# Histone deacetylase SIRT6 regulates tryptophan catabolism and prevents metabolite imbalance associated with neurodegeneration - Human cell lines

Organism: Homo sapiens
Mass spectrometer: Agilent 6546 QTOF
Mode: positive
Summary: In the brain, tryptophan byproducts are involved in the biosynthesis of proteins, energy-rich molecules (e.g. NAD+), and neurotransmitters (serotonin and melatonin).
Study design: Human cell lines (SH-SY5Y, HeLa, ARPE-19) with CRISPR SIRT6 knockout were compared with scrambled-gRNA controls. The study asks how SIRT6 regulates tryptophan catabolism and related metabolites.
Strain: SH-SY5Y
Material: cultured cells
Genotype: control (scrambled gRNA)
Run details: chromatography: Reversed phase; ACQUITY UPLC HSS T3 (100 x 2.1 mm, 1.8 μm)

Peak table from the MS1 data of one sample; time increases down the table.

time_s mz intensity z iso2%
121 766.063 7.4e4 1 -
121 788.045 5.0e4 - -
121 589.921 4.8e4 1 -
121 187.107 4.7e4 - -
121 611.903 3.8e4 - -
121 744.082 3.7e4 - -
121 771.802 3.6e4 - -
121 150.112 3.6e4 - -
121 810.027 3.3e4 - -
121 210.088 2.9e4 - -
121 383.535 2.3e4 - -
121 791.787 2.3e4 - -
121 637.135 2.3e4 - -
121 669.861 2.0e4 - -
121 372.544 1.9e4 - -
121 255.145 1.8e4 - -
121 741.998 1.7e4 - -
121 615.154 1.6e4 - -
121 867.985 1.6e4 - -
121 151.084 1.6e4 - -
121 851.743 1.5e4 - -
122 196.865 9.0e4 - -
122 444.031 8.5e4 1 -
122 487.994 8.4e4 1 -
122 229.118 8.0e4 - -
122 170.117 6.5e4 - -
122 567.938 5.9e4 1 21
122 509.976 5.0e4 - -
122 769.805 4.1e4 - -
122 279.229 3.5e4 - -
122 316.776 3.0e4 - -
122 200.139 2.7e4 - -
122 793.784 2.1e4 - -
122 432.692 1.8e4 - -
122 366.223 1.8e4 - -
122 720.016 1.7e4 - -
122 272.794 1.6e4 - -
122 994.988 1.4e4 - -
122 214.836 1.4e4 - -
122 773.800 1.4e4 - -
123 198.862 8.9e4 - -
123 256.820 8.3e4 - -
123 146.117 8.0e4 - -
123 191.040 6.5e4 - -
123 254.823 6.5e4 - -
123 102.091 5.0e4 - -
123 314.779 4.4e4 - -
123 258.817 4.2e4 - -
123 142.047 4.1e4 - -
123 372.737 3.0e4 - -
123 312.782 2.8e4 - -
123 248.998 2.6e4 - -
123 307.260 2.3e4 - -
123 374.734 2.2e4 - -
123 430.695 2.0e4 - -
123 281.062 1.6e4 - -
123 222.879 1.4e4 - -
123 490.651 1.4e4 - -
124 217.068 1.2e5 - -
124 293.170 7.6e4 - -
124 122.081 5.6e4 - -
124 150.077 4.8e4 - -
124 106.050 3.4e4 - -
124 200.859 3.2e4 - -
124 164.920 3.2e4 - -
124 206.893 2.7e4 - -
124 640.854 2.7e4 - -
124 126.054 2.5e4 - -
124 261.011 2.1e4 - -
124 208.891 1.9e4 - -
124 257.247 1.9e4 - -
124 318.969 1.9e4 - -
124 148.935 1.9e4 - -
124 370.740 1.8e4 - -
124 246.181 1.7e4 - -
124 578.923 1.7e4 - -
126 216.030 1.2e5 - -
126 245.113 1.1e5 - -
126 369.006 1.1e5 - -
126 189.073 9.1e4 - -
126 606.919 8.2e4 1 -
126 199.032 8.1e4 - -
126 325.042 7.0e4 - -
126 142.938 4.6e4 - -
126 177.050 4.3e4 - -
126 628.900 2.9e4 - -
126 244.092 2.7e4 - -
126 618.872 2.6e4 - -
126 280.960 2.5e4 - -
126 124.038 2.3e4 - -
126 151.035 1.9e4 - -
126 106.026 1.8e4 - -
126 90.976 1.7e4 - -
126 239.236 1.7e4 - -
126 285.278 1.5e4 - -
127 64.015 9.2e4 - -
127 899.028 7.6e4 - -
127 921.010 6.7e4 - -
127 371.112 4.8e4 - -
127 218.055 4.7e4 - -
127 877.046 4.7e4 - -
127 304.161 4.1e4 - -
127 277.102 3.5e4 - -
127 180.069 1.7e4 - -
127 286.139 1.6e4 - -
128 178.992 1.0e5 - -
128 246.144 3.7e4 - -
128 178.086 3.5e4 - -
128 397.164 3.0e4 - -
130 608.040 1.1e5 2 -
130 157.011 1.1e5 - -
130 619.031 1.0e5 - -
130 630.022 7.6e4 - -
130 768.036 5.5e4 - -
130 702.071 5.2e4 - -
130 564.049 4.4e4 - -
130 184.058 3.5e4 - -
130 784.065 3.3e4 - -
130 694.084 3.1e4 - -
130 806.047 3.0e4 - -
130 716.066 2.8e4 - -
130 203.102 1.7e4 - -
131 192.032 1.1e5 - -
131 130.086 1.0e5 - -
131 119.082 1.0e5 - -
131 625.080 1.0e5 - -
131 55.054 4.7e4 - -
131 220.008 3.6e4 - -
131 186.112 3.3e4 - -
131 612.070 3.2e4 - -
131 173.092 2.7e4 - -
131 156.042 2.2e4 - -
131 198.096 2.1e4 - -
131 634.052 2.1e4 - -
131 590.088 2.0e4 - -
131 130.097 2.0e4 - -
132 280.139 1.2e5 - -
132 145.133 1.0e5 - -
132 364.065 8.4e4 - -
132 146.092 7.2e4 - -
132 293.134 3.6e4 - -
132 158.117 3.0e4 - -
132 219.133 2.5e4 - -
133 189.087 1.1e5 - -
133 102.055 3.9e4 - -
133 56.049 3.6e4 - -
133 950.251 3.0e4 - -
133 175.107 2.6e4 - -
133 375.197 2.5e4 - -
133 565.191 2.2e4 - -
133 286.248 1.7e4 - -
135 219.097 1.2e5 - -
135 198.087 1.2e5 - -
135 470.143 1.0e5 1 -
135 627.174 9.1e4 1 32
135 307.149 9.1e4 - -
135 213.123 9.0e4 - -
135 248.149 7.3e4 - -
135 179.048 7.2e4 - -
135 249.180 5.0e4 - -
135 260.160 4.3e4 - -
135 311.123 4.3e4 - -
135 262.128 4.1e4 - -
135 436.149 3.5e4 - -
135 357.128 3.3e4 - -
135 612.180 3.2e4 - -
135 308.337 2.9e4 - -
135 385.129 2.8e4 - -
135 152.070 2.7e4 - -
135 405.143 2.5e4 - -
135 151.070 2.4e4 - -
135 208.063 2.2e4 - -
135 389.203 2.1e4 - -
135 415.164 1.8e4 - -
135 217.118 1.8e4 - -
135 194.084 1.8e4 - -
135 233.059 1.6e4 - -
135 201.123 1.6e4 - -
135 932.238 1.5e4 - -
135 430.228 1.4e4 - -
135 251.069 1.4e4 - -
135 233.149 1.4e4 - -
136 815.085 1.0e5 1 -
136 294.154 9.3e4 1 -
136 321.165 6.8e4 1 -
136 436.192 3.8e4 - -
136 453.171 3.7e4 - -
136 123.044 3.5e4 - -
136 915.171 3.4e4 - -
136 350.191 3.3e4 - -
136 653.128 3.0e4 - -
136 312.111 2.5e4 - -
136 401.213 2.5e4 - -
136 649.155 2.2e4 - -
136 324.128 2.2e4 - -
136 651.141 2.0e4 - -
136 284.099 2.0e4 - -
136 305.098 1.9e4 - -
136 322.105 1.9e4 - -
136 503.150 1.6e4 - -
